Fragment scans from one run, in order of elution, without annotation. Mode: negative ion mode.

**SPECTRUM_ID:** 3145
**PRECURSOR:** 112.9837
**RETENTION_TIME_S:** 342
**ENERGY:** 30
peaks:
    57.0327=22
    68.9939=999
    69.0328=246
    71.0119=37
    85.0276=169
    86.0226=28
    95.9503=26
    112.9836=57

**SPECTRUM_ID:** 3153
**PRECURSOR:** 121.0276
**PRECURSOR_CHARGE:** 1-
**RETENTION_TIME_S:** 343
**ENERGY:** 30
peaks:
    66.0330=11
    94.0279=165
    108.0198=9
    121.0276=999

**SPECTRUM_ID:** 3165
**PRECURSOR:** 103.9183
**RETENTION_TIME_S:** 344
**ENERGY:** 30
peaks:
    59.0120=17
    72.9913=64
    74.0228=6
    75.0068=56
    87.9236=29
    103.9183=999

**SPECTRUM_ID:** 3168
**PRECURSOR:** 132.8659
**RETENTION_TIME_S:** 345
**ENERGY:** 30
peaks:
    65.0125=7
    71.0119=14
    71.0265=7
    92.0233=63
    107.0344=289
    115.0018=37
    115.9186=26
    132.8660=999

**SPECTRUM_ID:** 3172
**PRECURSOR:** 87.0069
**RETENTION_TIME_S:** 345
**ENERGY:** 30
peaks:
    59.0123=20
    69.0885=61
    69.0919=39
    87.0069=999

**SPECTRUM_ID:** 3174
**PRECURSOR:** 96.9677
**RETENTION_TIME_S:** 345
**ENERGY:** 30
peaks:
    78.9572=999
    96.9678=187

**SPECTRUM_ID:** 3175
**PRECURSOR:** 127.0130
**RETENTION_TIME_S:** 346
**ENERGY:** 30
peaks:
    82.0279=295
    83.0482=62
    84.0435=187
    84.0573=49
    86.0227=59
    99.0067=39
    127.0129=999

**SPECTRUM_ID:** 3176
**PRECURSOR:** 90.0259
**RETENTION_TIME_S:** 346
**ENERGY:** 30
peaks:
    58.0537=15
    60.9913=148
    61.9946=108
    62.9956=43
    90.0258=999

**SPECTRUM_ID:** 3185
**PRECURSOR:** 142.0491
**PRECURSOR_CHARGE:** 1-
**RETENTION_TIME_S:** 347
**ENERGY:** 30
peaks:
    59.0121=50
    60.9031=44
    99.0433=205
    114.0542=83
    142.0493=999

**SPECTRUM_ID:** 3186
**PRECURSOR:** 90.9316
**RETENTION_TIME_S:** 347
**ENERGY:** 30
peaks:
    56.9161=6
    62.9956=12
    71.0299=7
    90.9317=999

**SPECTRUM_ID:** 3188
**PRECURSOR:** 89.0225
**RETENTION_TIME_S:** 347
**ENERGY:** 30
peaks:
    59.0119=8
    60.9053=6
    60.9913=296
    71.0119=28
    87.0069=15
    89.0225=999

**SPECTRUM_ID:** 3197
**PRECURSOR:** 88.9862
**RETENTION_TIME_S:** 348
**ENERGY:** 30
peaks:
    59.0121=46
    60.9913=999
    71.0121=83
    87.0069=70
    88.9862=602

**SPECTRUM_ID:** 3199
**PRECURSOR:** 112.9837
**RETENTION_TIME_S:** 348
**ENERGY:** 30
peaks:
    68.9939=999
    69.0328=277
    71.0118=31
    85.0276=179
    112.9838=38

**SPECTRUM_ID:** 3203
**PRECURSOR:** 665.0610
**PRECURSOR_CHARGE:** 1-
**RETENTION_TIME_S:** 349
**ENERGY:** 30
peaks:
    68.9556=48
    215.9404=51
    230.9519=939
    231.9554=48
    232.9449=22
    256.9648=94
    262.9216=52
    262.9460=116
    282.0145=38
    307.9952=24
    311.9911=43
    313.9860=42
    314.9972=63
    316.0009=40
    326.0065=218
    341.9827=60
    358.9871=196
    359.9940=999
    360.9915=96
    391.9666=191
    647.0484=52
    665.0608=615

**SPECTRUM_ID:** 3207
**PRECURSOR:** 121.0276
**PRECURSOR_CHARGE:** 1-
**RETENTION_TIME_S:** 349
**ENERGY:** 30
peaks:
    93.0326=8
    94.0279=157
    108.0196=10
    121.0276=999

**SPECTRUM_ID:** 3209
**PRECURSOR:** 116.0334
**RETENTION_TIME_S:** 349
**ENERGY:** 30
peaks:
    59.0121=47
    71.0484=27
    72.0437=29
    73.0277=999
    74.0229=49
    88.0386=43
    98.0229=43
    99.0068=100
    99.9240=150
    116.0335=130

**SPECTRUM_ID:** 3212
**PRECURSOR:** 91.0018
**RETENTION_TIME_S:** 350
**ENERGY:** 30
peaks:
    53.9548=509
    62.9955=999
    65.0127=700
    66.0223=559
    70.9816=584

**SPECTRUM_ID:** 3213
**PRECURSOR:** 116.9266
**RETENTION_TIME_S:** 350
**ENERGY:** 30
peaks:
    59.0120=40
    71.0484=36
    72.0072=33
    73.0277=917
    74.0229=63
    74.0309=33
    99.0069=82
    99.9239=142
    116.9266=999

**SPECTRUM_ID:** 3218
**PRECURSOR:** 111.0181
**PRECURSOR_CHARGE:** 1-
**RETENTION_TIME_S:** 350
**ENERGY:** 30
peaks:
    67.0170=8
    67.0282=11
    68.0121=8
    69.9309=10
    70.0280=7
    83.0121=7
    84.0436=8
    111.0181=999

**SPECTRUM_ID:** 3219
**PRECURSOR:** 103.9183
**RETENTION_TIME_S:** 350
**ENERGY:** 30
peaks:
    59.0120=9
    72.9913=47
    75.0069=42
    87.9233=29
    103.9183=999

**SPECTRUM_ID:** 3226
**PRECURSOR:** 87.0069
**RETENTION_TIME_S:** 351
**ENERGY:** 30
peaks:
    59.0119=29
    69.0914=50
    87.0069=999

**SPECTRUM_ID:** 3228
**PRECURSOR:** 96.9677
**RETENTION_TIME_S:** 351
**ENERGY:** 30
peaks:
    78.9572=999
    96.9678=178

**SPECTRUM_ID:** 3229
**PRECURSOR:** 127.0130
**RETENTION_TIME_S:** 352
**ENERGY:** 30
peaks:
    82.0279=280
    83.0482=71
    86.0226=65
    127.0130=999

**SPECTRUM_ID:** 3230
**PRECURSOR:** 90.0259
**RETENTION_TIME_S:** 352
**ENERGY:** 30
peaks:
    60.9913=137
    61.9947=128
    62.9955=111
    90.0259=999

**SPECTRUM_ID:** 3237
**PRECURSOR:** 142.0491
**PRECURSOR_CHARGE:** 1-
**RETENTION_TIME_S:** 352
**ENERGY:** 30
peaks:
    99.0433=92
    123.8999=71
    124.0678=53
    142.0488=999

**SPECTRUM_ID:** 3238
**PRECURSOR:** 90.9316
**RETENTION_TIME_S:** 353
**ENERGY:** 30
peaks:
    62.9956=27
    65.0128=6
    90.9316=999

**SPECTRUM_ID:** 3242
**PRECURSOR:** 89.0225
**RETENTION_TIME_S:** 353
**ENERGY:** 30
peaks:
    60.9913=343
    71.0119=28
    87.0068=15
    89.0225=999

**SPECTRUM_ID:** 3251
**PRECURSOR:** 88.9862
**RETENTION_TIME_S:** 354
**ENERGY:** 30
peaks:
    59.0121=47
    60.9913=999
    71.0121=92
    87.0069=67
    88.9862=576

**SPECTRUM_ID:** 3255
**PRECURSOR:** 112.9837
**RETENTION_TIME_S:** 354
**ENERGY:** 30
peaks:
    68.9939=999
    69.0327=220
    70.0358=22
    71.0121=21
    72.0070=22
    85.0278=199
    112.9839=35

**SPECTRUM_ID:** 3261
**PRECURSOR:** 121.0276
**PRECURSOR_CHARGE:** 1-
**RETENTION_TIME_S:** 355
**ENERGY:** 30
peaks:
    66.0330=12
    94.0280=163
    108.0198=12
    121.0276=999

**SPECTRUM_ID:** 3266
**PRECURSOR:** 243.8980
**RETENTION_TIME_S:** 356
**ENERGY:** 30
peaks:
    61.9866=999
    99.9237=44
    103.9181=46
    124.8892=91
    197.9048=409
    243.8978=444

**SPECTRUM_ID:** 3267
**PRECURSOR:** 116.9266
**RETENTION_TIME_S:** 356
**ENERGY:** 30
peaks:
    59.0121=50
    71.0484=34
    72.0074=34
    73.0277=999
    74.0229=55
    74.0311=34
    99.0069=99
    99.9239=110
    116.9267=786

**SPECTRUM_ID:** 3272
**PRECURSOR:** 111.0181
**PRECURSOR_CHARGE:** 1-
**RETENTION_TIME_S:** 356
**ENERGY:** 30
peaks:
    67.0170=8
    67.0283=11
    68.0123=14
    69.9327=11
    83.0119=12
    83.0481=9
    111.0181=999

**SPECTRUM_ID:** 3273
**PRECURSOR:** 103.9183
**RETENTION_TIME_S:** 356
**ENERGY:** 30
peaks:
    59.0120=22
    72.9912=57
    75.0069=49
    87.9235=26
    103.9183=999

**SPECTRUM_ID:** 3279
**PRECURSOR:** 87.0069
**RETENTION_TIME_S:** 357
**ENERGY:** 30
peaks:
    56.4928=22
    59.0121=29
    69.3952=46
    76.2603=17
    83.1959=18
    84.9008=17
    87.0069=999

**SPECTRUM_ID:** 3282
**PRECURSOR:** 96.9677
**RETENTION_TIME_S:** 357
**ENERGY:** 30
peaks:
    78.9572=999
    96.9678=171

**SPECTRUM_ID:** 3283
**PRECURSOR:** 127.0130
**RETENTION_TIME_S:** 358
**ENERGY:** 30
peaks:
    82.0279=257
    83.0484=77
    84.0435=63
    85.0274=53
    86.0228=64
    119.9821=33
    127.0130=999

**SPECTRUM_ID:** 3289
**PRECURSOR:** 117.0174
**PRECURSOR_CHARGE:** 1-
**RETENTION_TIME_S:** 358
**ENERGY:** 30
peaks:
    59.0120=60
    71.0483=32
    72.0073=42
    73.0277=999
    74.0230=79
    74.0308=27
    99.0070=96
    99.9238=158
    100.9237=25
    117.0174=258

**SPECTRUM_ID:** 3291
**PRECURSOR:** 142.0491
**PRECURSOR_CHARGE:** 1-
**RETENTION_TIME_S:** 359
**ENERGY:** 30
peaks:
    51.9429=42
    99.0429=78
    106.9467=45
    123.8992=62
    142.0491=999

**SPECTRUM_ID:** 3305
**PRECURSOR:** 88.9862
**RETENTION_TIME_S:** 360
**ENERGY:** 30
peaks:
    59.0122=44
    60.9913=999
    71.0121=73
    87.0070=50
    88.9861=545

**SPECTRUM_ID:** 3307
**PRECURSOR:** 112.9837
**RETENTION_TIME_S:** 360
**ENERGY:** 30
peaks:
    68.9938=999
    69.0328=267
    71.0120=38
    85.0276=235
    112.9836=72

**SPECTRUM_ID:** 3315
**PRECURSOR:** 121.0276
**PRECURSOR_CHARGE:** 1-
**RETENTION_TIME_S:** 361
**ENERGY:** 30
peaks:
    66.0330=9
    93.0325=5
    94.0279=152
    108.0197=16
    121.0276=999

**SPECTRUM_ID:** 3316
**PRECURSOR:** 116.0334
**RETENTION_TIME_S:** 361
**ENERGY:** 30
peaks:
    59.0121=57
    71.0483=24
    72.0434=36
    73.0276=999
    74.0228=49
    88.0385=33
    98.0229=44
    99.0069=94
    99.9239=163
    116.0334=100

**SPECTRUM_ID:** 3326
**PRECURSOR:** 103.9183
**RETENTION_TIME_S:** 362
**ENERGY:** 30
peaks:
    59.0120=18
    72.9912=55
    75.0068=47
    87.9234=36
    103.9183=999

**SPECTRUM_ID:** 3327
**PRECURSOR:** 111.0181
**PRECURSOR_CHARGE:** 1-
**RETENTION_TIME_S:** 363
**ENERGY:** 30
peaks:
    57.0053=7
    67.0172=11
    68.0124=14
    70.0279=11
    83.0122=9
    83.0485=7
    84.0434=9
    111.0181=999

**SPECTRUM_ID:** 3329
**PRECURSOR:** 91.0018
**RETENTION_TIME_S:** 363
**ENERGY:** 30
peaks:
    54.9638=486
    62.9955=999
    65.0126=603
    84.1204=443

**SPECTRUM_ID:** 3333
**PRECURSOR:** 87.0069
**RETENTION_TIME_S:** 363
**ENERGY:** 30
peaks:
    59.0120=23
    69.3953=102
    72.9907=25
    87.0069=999

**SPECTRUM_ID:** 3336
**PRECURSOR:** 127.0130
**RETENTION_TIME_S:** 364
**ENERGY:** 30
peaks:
    60.0164=47
    82.0278=222
    84.0435=78
    86.0228=62
    127.0129=999

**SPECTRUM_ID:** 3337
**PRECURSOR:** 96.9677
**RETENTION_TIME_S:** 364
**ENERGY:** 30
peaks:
    78.9572=999
    96.9678=179

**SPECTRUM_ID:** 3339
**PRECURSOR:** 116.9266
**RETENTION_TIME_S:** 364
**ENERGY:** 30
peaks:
    59.0121=54
    71.0484=34
    72.0072=33
    73.0277=999
    74.0230=53
    74.0309=36
    99.0069=109
    99.9239=139
    116.9266=985

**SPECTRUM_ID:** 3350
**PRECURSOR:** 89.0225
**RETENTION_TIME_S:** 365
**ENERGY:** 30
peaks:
    60.9913=466
    64.0232=26
    72.9854=27
    89.0225=999

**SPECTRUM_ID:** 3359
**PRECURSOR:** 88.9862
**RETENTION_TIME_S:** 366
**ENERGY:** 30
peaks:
    59.0120=29
    60.9913=999
    71.0119=61
    87.0068=55
    88.9862=590

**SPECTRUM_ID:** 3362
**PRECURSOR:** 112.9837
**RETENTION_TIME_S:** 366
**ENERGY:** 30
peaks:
    68.9231=40
    68.9270=89
    68.9939=999
    69.0329=247
    71.0118=41
    72.0072=21
    85.0276=241
    112.9839=38

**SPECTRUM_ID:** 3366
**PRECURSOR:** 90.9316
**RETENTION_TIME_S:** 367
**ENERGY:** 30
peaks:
    62.9955=14
    71.0273=7
    90.9316=999

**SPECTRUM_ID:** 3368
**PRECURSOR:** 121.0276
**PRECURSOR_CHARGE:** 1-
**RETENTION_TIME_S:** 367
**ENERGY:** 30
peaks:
    66.0330=11
    93.0325=7
    94.0280=146
    108.0197=12
    121.0276=999

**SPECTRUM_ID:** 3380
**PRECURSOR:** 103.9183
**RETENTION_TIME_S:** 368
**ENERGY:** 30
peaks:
    59.0120=15
    72.9912=46
    75.0069=53
    87.9234=32
    103.9183=999

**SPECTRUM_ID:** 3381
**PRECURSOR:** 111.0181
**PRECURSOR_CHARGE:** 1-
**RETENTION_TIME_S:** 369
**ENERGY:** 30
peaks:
    55.0172=8
    67.0283=12
    68.0121=7
    70.0280=9
    111.0181=999

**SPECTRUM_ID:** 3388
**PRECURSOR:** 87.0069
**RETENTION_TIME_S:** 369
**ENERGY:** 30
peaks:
    54.9250=19
    59.0119=21
    69.0888=32
    69.0924=97
    87.0069=999

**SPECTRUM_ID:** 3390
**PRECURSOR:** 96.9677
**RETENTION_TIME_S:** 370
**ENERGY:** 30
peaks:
    78.9572=999
    96.9678=182

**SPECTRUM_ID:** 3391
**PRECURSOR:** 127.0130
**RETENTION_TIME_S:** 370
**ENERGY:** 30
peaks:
    74.9987=50
    82.0278=230
    83.0483=76
    84.0435=165
    86.0229=49
    88.0709=41
    103.9161=41
    127.0129=999

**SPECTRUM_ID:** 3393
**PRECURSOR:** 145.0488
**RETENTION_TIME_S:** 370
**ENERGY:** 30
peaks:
    71.0296=87
    83.0483=828
    87.9236=86
    99.0796=186
    100.9516=163
    101.0590=999
    101.9504=309
    102.0331=412
    102.0543=169
    102.9221=87
    103.9184=102
    104.9265=78
    123.9447=96
    128.0336=80
    145.0490=661

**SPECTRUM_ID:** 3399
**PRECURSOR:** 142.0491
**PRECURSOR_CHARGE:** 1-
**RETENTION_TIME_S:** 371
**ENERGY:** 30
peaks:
    99.0429=112
    114.0540=79
    142.0491=999

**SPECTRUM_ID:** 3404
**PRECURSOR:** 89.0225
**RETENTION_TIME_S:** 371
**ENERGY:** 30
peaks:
    59.0120=9
    60.9913=355
    71.0119=19
    87.0068=14
    89.0225=999

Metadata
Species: Homo sapiens
Study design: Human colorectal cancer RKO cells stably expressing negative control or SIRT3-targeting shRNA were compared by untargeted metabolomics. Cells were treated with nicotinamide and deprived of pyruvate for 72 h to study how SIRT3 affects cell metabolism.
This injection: genotype: SIRT3 knockdown (shSIRT3); treatment: nicotinamide 10 mM for 6 h, then pyruvate deprivation; strain: RKO; time: 72 h pyruvate deprivation; material: colorectal cancer cells; method: negative mode, HSS T3 reversed phase
Project: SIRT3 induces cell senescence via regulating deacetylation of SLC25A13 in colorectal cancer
